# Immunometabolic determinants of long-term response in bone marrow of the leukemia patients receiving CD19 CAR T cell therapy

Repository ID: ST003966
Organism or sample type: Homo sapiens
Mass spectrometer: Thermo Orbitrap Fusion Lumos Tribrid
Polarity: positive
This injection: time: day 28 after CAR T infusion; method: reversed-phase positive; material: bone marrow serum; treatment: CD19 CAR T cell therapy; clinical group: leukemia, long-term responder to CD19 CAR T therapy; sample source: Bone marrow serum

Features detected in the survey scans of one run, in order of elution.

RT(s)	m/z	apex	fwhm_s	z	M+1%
520	508.3584	1.2e6	4	2	41
520	279.1569	9.2e5	2	-	-
521	255.1775	5.7e6	48	-	-
521	357.2788	1.8e6	3	-	-
521	358.2953	1.0e6	2	-	-
521	552.3848	1.0e6	6	2	46
521	574.3974	8.7e5	5	2	78
521	269.2112	7.7e5	7	-	-
521	486.3449	7.4e5	6	2	60
522	486.3638	1.2e6	9	-	-
522	530.3902	1.0e6	9	-	-
522	415.3211	3.8e6	3	1	31
522	394.2952	1.1e6	3	-	-
522	574.4163	7.4e5	8	-	-
523	644.4006	2.7e6	3	1	37
523	398.3116	1.3e6	7	-	-
524	223.0638	3.2e6	3	-	-
524	615.3152	2.3e6	3	-	-
524	442.3376	1.4e6	8	1	28
524	235.1807	1.4e6	110	-	-
524	302.3056	1.4e6	2	-	-
524	591.3174	1.2e6	2	-	-
524	330.2462	9.2e5	2	-	-
524	180.1020	8.3e5	4	-	-
524	567.3404	7.1e5	3	-	-
524	255.1592	2.3e6	3	-	-
524	195.1380	6.8e5	5	-	-
525	450.3215	6.6e6	3	-	-
525	111.0202	5.9e6	21	-	-
525	355.2634	9.3e5	6	-	-
526	308.1358	4.0e6	2	-	-
526	257.1931	3.7e6	41	-	-
526	583.2555	1.8e6	2	-	-
526	102.0338	1.4e6	4	-	-
526	239.1827	1.3e6	39	-	-
526	195.1227	1.3e6	92	-	-
526	691.4708	1.2e6	4	2	56
526	498.3458	1.1e6	47	-	-
526	126.1364	1.1e6	110	-	-
526	1151.1236	1.0e6	3	-	-
526	124.0869	9.8e5	32	-	-
526	350.6688	9.6e5	2	-	-
527	178.2891	3.5e6	2	-	-
527	647.4453	1.4e6	5	2	41
527	669.4584	1.0e6	6	-	-
529	343.2956	2.3e6	3	-	-
529	552.3300	1.4e6	3	-	-
529	240.2324	1.0e6	2	-	-
529	625.4324	1.0e6	6	-	-
530	581.4058	1.1e6	6	-	-
530	432.3110	4.5e6	2	-	-
530	397.3103	4.0e6	2	1	35
530	449.1783	3.1e6	2	-	-
530	450.3215	2.9e6	2	-	-
530	370.2952	1.7e6	2	-	-
530	415.3210	1.6e6	3	1	30
530	559.3926	1.2e6	6	2	51
530	537.3797	9.0e5	6	2	84
531	172.1696	1.9e6	2	-	-
531	467.1593	1.0e6	3	-	-
531	445.1776	2.6e6	3	-	-
531	515.3664	1.1e6	5	2	42
531	480.2128	1.0e6	2	-	-
533	720.5105	8.4e5	6	1	38
533	409.1858	6.3e6	3	1	22
533	486.3790	2.2e6	2	-	-
533	282.2792	2.0e6	2	-	-
533	540.3715	1.5e6	2	-	-
533	676.4843	1.1e6	6	-	-
533	370.2047	8.4e5	2	-	-
534	493.3535	8.2e5	6	2	52
534	632.4582	1.3e6	7	1	34
535	304.3002	2.7e6	2	-	-
535	226.1229	2.1e6	3	-	-
535	149.0233	1.9e6	3	-	-
536	177.0547	9.9e5	3	-	-
537	588.4319	1.6e6	8	1	33
537	698.4791	7.8e5	6	2	74
537	412.3213	6.2e6	2	-	-
537	372.3108	5.5e6	2	-	-
537	654.4530	9.9e5	5	2	79
538	544.4056	2.1e6	7	1	31
538	632.9415	7.6e5	5	-	-
538	209.1536	4.3e6	4	1	13
538	607.3492	1.6e6	3	1	34
538	178.2870	1.1e6	2	-	-
538	610.4268	9.9e5	5	2	75
539	500.3794	2.4e6	7	1	24
539	644.4004	7.9e5	2	-	-
539	464.3366	6.0e6	3	1	31
539	544.2938	1.0e6	2	-	-
540	456.3532	2.2e6	7	1	29
540	566.4005	7.5e5	6	2	66
541	251.1278	2.3e6	3	-	-
542	209.1172	3.6e6	3	-	-
542	463.2328	3.7e6	3	1	26
542	460.2037	3.3e6	3	1	29
542	526.2648	2.0e6	3	-	-
542	412.3271	2.0e6	5	1	22
542	237.1851	1.3e6	3	-	-
